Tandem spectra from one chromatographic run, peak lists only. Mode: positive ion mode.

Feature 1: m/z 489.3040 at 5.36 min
121.107 8
136.121 7
173.131 17
175.143 10
177.023 9
179.034 8
248.184 7
279.233 8
293.207 12
294.229 8
339.195 7
355.212 9
355.271 10
403.122 8
413.238 9
415.222 10
421.129 10
426.137 10
427.220 9
444.147 9
487.326 63
489.301 100

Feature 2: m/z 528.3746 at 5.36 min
89.061 8
93.070 7
117.070 5
131.081 5
149.135 7
177.101 5
185.152 100
186.154 7
205.144 5
227.196 9
253.217 11
265.167 10
270.209 5
369.125 5
405.106 5
434.113 6
468.245 5
511.340 26
512.362 8
525.836 5
526.297 10
528.380 42

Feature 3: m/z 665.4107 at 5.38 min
133.085 6
146.105 4
199.132 5
249.051 4
265.008 4
321.239 6
324.200 4
335.161 17
336.167 3
357.148 33
367.292 4
381.133 3
535.796 4
573.616 3
597.014 3
602.278 4
610.860 4
622.042 6
662.342 5
662.429 14
663.417 18
665.407 100

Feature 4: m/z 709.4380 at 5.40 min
165.091 7
185.153 11
233.146 7
263.163 6
297.183 6
323.267 9
353.210 7
357.154 10
361.194 6
370.716 6
401.205 7
411.157 9
415.220 6
531.848 7
563.305 6
619.435 7
657.359 8
705.438 7
706.334 11
706.434 29
707.464 10
709.435 100

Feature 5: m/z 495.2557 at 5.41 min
89.059 6
91.055 5
107.085 5
119.085 5
133.101 8
175.143 8
197.155 13
235.171 9
295.188 5
317.171 8
356.219 5
375.217 9
377.195 7
415.229 6
416.234 7
435.235 6
437.214 5
446.143 5
453.167 6
471.185 7
493.233 12
495.259 100

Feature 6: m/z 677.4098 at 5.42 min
115.958 8
124.083 9
129.052 8
151.097 10
180.098 9
189.162 10
316.188 8
350.179 10
356.146 10
357.143 9
358.281 8
365.244 10
432.261 8
437.252 8
599.949 9
619.335 12
620.050 8
667.649 8
671.674 10
675.392 10
675.519 8
677.410 100

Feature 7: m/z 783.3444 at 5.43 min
125.083 8
157.091 8
223.145 7
281.197 11
351.131 11
471.191 8
483.247 15
543.250 12
545.259 9
573.271 8
589.906 8
603.271 9
605.278 7
723.325 38
724.329 16
725.327 10
744.034 9
770.377 8
779.500 12
780.506 11
781.489 10
783.348 100

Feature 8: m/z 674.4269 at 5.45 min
89.062 9
147.076 7
151.148 6
156.065 7
159.086 8
171.138 100
172.144 14
197.156 20
211.138 9
234.201 8
297.169 6
349.170 7
357.137 12
358.158 11
379.910 8
499.142 6
598.674 8
619.309 6
650.322 10
654.438 8
671.308 8
674.433 85

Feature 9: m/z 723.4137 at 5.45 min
128.062 5
145.103 6
163.146 5
171.136 8
184.124 6
199.134 5
225.158 7
227.200 6
269.208 8
321.247 9
323.260 5
345.214 5
357.278 17
358.281 8
410.326 10
415.281 33
416.279 5
547.259 5
665.323 10
721.326 5
721.435 16
723.415 100

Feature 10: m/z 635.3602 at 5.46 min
89.060 3
129.071 3
143.084 2
157.099 3
171.135 4
173.138 5
177.113 3
183.111 2
199.146 5
269.215 3
296.243 2
327.216 4
399.216 2
459.238 2
519.260 4
546.156 2
557.289 4
579.278 4
632.412 4
633.320 2
633.383 5
635.362 100

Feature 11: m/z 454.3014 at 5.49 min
89.060 3
109.103 2
133.083 2
171.137 100
172.143 13
222.974 2
260.197 2
370.134 3
388.155 3
405.159 2
409.279 6
437.270 3
446.148 4
454.298 32

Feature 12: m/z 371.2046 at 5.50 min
90.058 1
98.967 1
109.099 1
121.029 1
127.073 1
170.108 1
171.115 1
171.137 1
187.098 1
195.136 1
258.979 1
268.199 1
279.203 1
289.098 1
311.217 1
328.201 2
346.206 1
347.208 1
348.010 1
355.260 1
369.333 1
371.204 100

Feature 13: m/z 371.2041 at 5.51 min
97.064 1
99.045 1
133.083 1
155.141 1
157.016 1
192.105 1
211.119 1
211.155 1
215.104 1
221.138 1
237.149 1
240.988 1
309.221 1
310.249 1
327.210 1
328.205 1
329.194 1
346.216 1
347.212 1
355.081 1
362.061 1
371.203 100

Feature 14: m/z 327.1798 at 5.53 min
77.003 4
79.056 2
91.053 4
118.088 2
133.085 2
147.124 2
149.134 2
158.988 2
170.993 2
176.076 2
185.110 2
189.161 3
190.224 2
195.050 2
199.043 3
203.125 2
207.180 2
225.193 3
245.085 2
285.149 2
310.195 2
327.179 100

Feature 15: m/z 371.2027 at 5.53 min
129.074 4
133.100 4
134.100 3
145.106 4
159.112 4
165.045 4
177.093 5
196.046 4
199.020 5
207.170 3
257.132 4
262.977 2
269.217 5
281.250 4
291.945 5
327.235 4
344.048 4
346.215 4
347.204 4
349.802 2
371.205 100

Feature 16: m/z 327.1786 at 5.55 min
85.102 8
89.060 8
91.053 10
99.116 7
133.082 9
149.132 9
159.008 12
159.085 8
161.019 7
171.012 6
185.026 6
195.051 11
199.047 7
223.087 10
239.235 7
303.158 6
325.159 7
327.179 100

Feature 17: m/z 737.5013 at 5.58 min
132.075 7
133.097 7
167.083 11
171.148 7
173.145 8
235.136 7
238.227 7
252.180 7
290.171 7
375.224 9
380.903 7
381.214 7
479.297 7
573.354 7
575.323 7
721.416 7
733.479 7
734.374 18
734.490 17
735.391 10
735.488 7
737.507 100

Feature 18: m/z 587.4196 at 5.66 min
89.059 4
133.086 5
177.112 3
199.170 100
200.173 12
569.389 23
570.393 7
587.419 19

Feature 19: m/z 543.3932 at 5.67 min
89.059 3
133.086 3
177.113 2
199.169 100
200.173 12
525.363 17
526.366 5
543.393 8

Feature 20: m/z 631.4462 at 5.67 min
89.060 5
133.086 5
177.113 3
199.169 100
200.173 13
613.415 13
614.423 4
631.445 16

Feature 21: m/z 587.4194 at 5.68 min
89.059 5
133.085 5
177.112 2
199.169 100
200.173 12
569.389 21
570.393 7
587.419 18

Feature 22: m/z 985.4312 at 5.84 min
117.092 7
231.117 7
249.166 8
285.181 6
579.325 8
623.316 7
624.305 7
625.308 9
640.261 6
644.012 6
646.331 8
683.326 6
745.340 16
889.437 6
904.443 14
923.437 6
925.418 9
926.415 6
937.175 8
981.450 7
983.441 38
985.428 100

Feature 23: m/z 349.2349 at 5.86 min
77.004 7
95.014 3
95.093 7
109.097 5
151.149 3
163.112 6
211.176 6
271.190 10
291.005 5
291.197 7
345.204 4
347.005 6
349.233 100

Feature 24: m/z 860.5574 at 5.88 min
95.085 4
125.098 6
151.112 4
171.139 100
172.141 8
197.117 11
215.130 23
216.131 9
260.167 4
281.247 9
282.261 5
284.236 5
297.245 4
347.197 4
499.298 6
643.448 4
781.529 9
796.403 4
803.626 5
856.601 5
857.445 6
860.551 48

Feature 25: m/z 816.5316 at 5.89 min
171.138 100
172.141 14
197.121 8
215.128 67
216.131 7
241.150 7
259.153 7
279.206 11
297.245 9
348.208 7
366.124 6
371.169 9
429.300 7
633.383 9
633.818 7
758.421 6
759.379 7
771.970 8
778.430 6
812.496 8
813.451 7
816.534 71

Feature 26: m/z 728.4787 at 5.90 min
89.062 6
133.087 7
171.137 85
172.140 18
197.117 10
215.127 49
216.130 10
253.195 4
259.151 6
281.248 13
297.243 12
313.208 6
371.162 10
385.176 13
429.276 6
433.252 4
673.342 5
725.343 6
725.441 7
726.353 4
726.492 5
728.480 100

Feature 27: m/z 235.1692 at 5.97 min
126.037 6
131.048 6
149.019 5
179.108 11
193.102 6
235.172 100

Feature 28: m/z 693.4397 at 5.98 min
133.087 4
137.133 3
177.110 5
210.121 3
213.184 7
313.252 6
404.722 3
437.249 5
457.259 3
491.581 3
496.324 3
509.300 3
513.285 3
577.307 3
613.364 3
633.322 4
635.333 4
637.329 10
689.435 5
690.446 29
691.455 26
693.440 100

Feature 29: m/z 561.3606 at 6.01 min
102.068 4
133.087 5
171.139 5
188.103 4
213.186 6
228.200 5
257.102 5
259.213 4
292.699 4
357.230 8
399.191 5
428.772 4
495.264 7
499.233 6
512.824 9
518.307 5
539.292 5
558.382 13
558.813 4
559.323 6
559.385 20
561.363 100

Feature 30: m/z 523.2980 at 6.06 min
123.116 37
133.108 24
135.113 23
147.118 62
173.125 24
184.072 30
199.157 28
203.181 100
259.218 30
282.215 25
297.245 23
343.219 36
386.172 23
403.239 31
405.222 25
433.222 23
438.240 23
441.280 24
463.258 56
465.253 36
499.208 34
521.295 29

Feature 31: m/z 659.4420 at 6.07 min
89.060 4
117.096 2
118.087 2
133.087 4
152.162 3
161.134 4
171.085 3
177.112 5
198.889 3
199.170 100
200.172 7
219.120 2
385.183 3
386.179 3
395.238 2
439.226 2
545.238 2
599.396 2
656.344 4
656.396 3
657.441 4
659.441 27

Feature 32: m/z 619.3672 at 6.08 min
227.926 10
243.943 10
245.938 8
246.918 11
247.933 14
267.943 11
269.936 8
287.947 8
289.942 13
290.928 10
331.957 9
351.957 8
393.971 12
413.974 8
415.971 7
455.990 13
475.995 18
477.989 19
540.008 36
558.015 15
617.385 8
619.367 100

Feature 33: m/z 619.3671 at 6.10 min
125.991 8
199.172 6
212.916 7
243.942 10
245.935 9
247.931 9
267.942 6
269.937 11
287.949 12
289.941 12
331.958 7
351.960 14
393.969 10
413.973 6
415.975 6
455.991 9
475.994 18
477.990 17
540.005 43
558.018 11
617.382 6
619.366 100

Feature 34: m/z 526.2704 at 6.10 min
119.084 15
133.100 14
147.117 13
148.125 7
161.128 7
166.090 7
199.169 44
200.170 10
203.179 85
204.181 20
287.238 8
345.201 10
385.177 12
405.226 38
406.228 14
464.271 7
465.243 41
466.255 17
467.259 7
523.292 36
524.290 10
526.273 100

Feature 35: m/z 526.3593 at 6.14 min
89.060 12
124.081 8
131.065 4
133.083 9
177.113 7
199.128 3
199.170 100
200.173 10
201.176 3
203.178 4
221.139 6
406.232 4
427.487 3
465.255 5
481.341 8
509.323 3
510.339 6
523.288 6
524.286 6
524.314 5
524.855 3
526.359 40

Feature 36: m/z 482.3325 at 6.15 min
85.102 4
133.089 4
149.094 2
177.109 4
181.134 2
199.171 100
200.174 17
201.175 4
263.152 2
353.340 2
359.224 2
367.385 3
437.325 5
479.262 6
480.257 6
480.351 2
482.333 30

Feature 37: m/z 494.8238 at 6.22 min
87.043 3
89.059 12
133.086 7
166.091 3
177.113 4
183.175 3
210.118 2
221.135 3
227.200 100
228.204 19

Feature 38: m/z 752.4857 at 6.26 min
227.202 2
551.304 3
752.486 100

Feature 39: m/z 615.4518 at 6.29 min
89.060 5
133.086 5
177.112 3
227.201 100
228.204 16
597.422 18
598.425 6
615.452 19

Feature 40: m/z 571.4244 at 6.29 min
89.060 4
133.086 4
227.201 100
228.204 15
553.396 17
554.397 4
571.425 9

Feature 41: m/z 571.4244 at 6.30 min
89.060 3
133.086 5
177.112 3
227.201 100
228.204 16
553.395 21
554.398 6
571.425 12

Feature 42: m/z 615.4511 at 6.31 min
89.059 4
133.086 5
177.112 2
227.201 100
228.204 15
597.421 13
598.424 4
615.451 13

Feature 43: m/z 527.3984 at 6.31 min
133.086 3
177.113 2
227.201 100
228.204 16
509.368 18
510.373 5
527.397 6

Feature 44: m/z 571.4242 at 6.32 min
89.059 4
133.086 5
227.201 100
228.204 16
553.395 15
554.399 5
571.424 9

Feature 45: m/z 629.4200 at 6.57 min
85.101 5
89.058 10
111.082 4
131.082 4
133.087 16
134.094 4
163.111 8
177.109 7
227.201 6
241.218 12
246.148 5
247.205 7
301.275 4
309.275 4
451.215 5
489.962 4
606.897 5
626.415 9
626.907 6
627.401 8
627.462 6
629.421 100

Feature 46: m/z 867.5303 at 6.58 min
89.060 2
133.099 1
169.098 2
177.111 1
199.167 1
220.133 1
227.201 10
228.208 6
253.970 1
583.945 1
601.265 1
667.352 1
807.410 2
809.421 2
821.515 1
863.573 10
864.492 2
864.582 9
864.959 1
865.453 3
865.534 8
867.529 100

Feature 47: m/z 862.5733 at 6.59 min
117.090 4
133.093 3
137.092 3
227.201 100
228.205 10
229.206 5
233.231 3
237.075 4
254.219 4
257.226 3
271.234 5
287.691 3
452.257 4
807.407 3
837.610 4
859.417 5
859.533 8
859.592 6
860.493 7
860.542 4
860.608 5
862.575 65

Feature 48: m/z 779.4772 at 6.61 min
133.085 1
168.097 1
177.110 1
205.108 1
227.200 8
228.204 6
229.206 1
285.219 1
297.172 1
325.272 1
543.329 1
579.294 1
586.350 1
723.389 1
775.524 9
775.976 1
776.511 5
777.111 1
777.418 1
777.500 8
777.926 1
779.478 100

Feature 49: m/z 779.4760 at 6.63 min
133.084 1
177.112 1
227.199 7
228.205 4
229.206 1
325.282 1
579.292 1
723.390 1
733.481 1
775.518 7
775.988 1
776.037 1
776.443 2
776.526 5
777.447 1
777.503 3
779.476 100

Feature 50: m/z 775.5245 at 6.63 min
89.060 4
133.086 4
205.103 2
227.201 100
228.204 16
579.296 3
775.519 19

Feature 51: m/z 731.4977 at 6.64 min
133.086 3
227.201 100
228.205 13
731.495 17

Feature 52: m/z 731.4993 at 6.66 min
89.059 3
133.087 2
227.201 100
228.205 11
729.487 2
731.496 20

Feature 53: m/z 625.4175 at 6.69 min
227.201 57
228.205 5
243.939 3
244.925 2
245.937 3
247.932 3
267.941 2
269.939 2
287.950 2
289.942 3
309.951 2
325.272 3
331.953 4
393.968 5
413.977 3
455.986 2
475.994 3
477.990 4
540.009 10
558.018 4
622.029 100
623.031 28

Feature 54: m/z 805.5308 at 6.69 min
89.057 3
185.136 2
227.196 1
307.259 2
309.258 4
326.279 2
327.272 2
355.229 1
367.305 2
369.279 2
381.012 1
383.300 2
481.311 2
569.355 2
691.378 2
729.420 2
801.471 3
801.562 5
802.573 3
802.985 2
803.503 3
805.530 100

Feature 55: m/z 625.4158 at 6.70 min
212.914 2
227.201 62
228.204 10
245.934 3
246.920 3
247.932 3
267.941 3
274.930 2
289.946 3
331.957 4
351.960 2
393.971 3
413.977 2
475.993 4
477.990 4
540.007 8
541.007 2
558.017 4
622.030 100
623.033 26
623.367 2

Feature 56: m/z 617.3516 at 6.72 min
227.198 12
228.908 7
229.922 4
243.942 7
245.938 13
246.919 6
247.932 7
255.233 8
287.948 6
309.953 4
373.966 4
393.971 8
413.974 7
455.979 6
477.990 5
540.010 9
545.331 12
558.014 5
614.371 5
614.451 5
615.387 8
617.348 100

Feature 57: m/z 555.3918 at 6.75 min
89.059 3
133.087 3
227.201 100
228.205 18
255.232 10
509.368 4
555.394 18

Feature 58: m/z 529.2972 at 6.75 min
89.059 6
133.088 4
177.115 2
188.113 1
221.140 2
227.204 3
232.133 2
255.231 51
256.235 9
303.107 4
420.229 2
441.275 2
457.276 18
458.277 4
459.287 2
509.411 2
522.337 3
522.837 4
523.333 1
527.310 2
527.408 1
529.299 100

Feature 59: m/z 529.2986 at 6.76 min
89.060 2
133.087 5
166.088 2
177.113 2
227.202 4
255.232 53
256.235 10
257.238 2
275.111 2
303.106 2
337.235 2
457.278 11
458.277 4
519.856 2
522.336 3
522.841 3
526.322 1
526.397 2
526.437 2
526.847 1
527.327 2
529.298 100

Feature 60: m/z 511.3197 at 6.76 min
89.059 7
117.090 4
133.086 10
177.111 4
210.120 2
211.206 3
227.202 100
228.205 15
255.232 64
256.235 16
465.341 4
500.330 2
500.827 5
509.342 3
511.318 91

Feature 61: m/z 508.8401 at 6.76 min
89.059 9
133.087 9
166.091 2
177.110 4
211.204 3
227.201 100
228.204 13
255.232 77
256.235 10
465.342 3
500.327 3
506.316 2
507.287 4

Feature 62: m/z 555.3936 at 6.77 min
89.061 3
133.085 4
227.201 100
228.203 15
255.232 9
509.369 3
553.336 2
555.392 12

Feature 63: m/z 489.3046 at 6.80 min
85.101 2
89.060 9
95.087 2
133.086 6
166.090 2
177.112 4
188.104 2
210.116 2
211.205 1
227.199 12
232.130 2
255.232 59
256.236 14
413.259 1
413.288 2
478.316 2
486.282 2
486.827 2
487.267 2
487.328 5
487.358 5
489.305 100

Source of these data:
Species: Homo sapiens
Acquired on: maXis impact HD
Sample: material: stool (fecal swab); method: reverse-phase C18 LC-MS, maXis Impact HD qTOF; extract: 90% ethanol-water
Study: American Gut Phase 1 - Metabolomics
Repository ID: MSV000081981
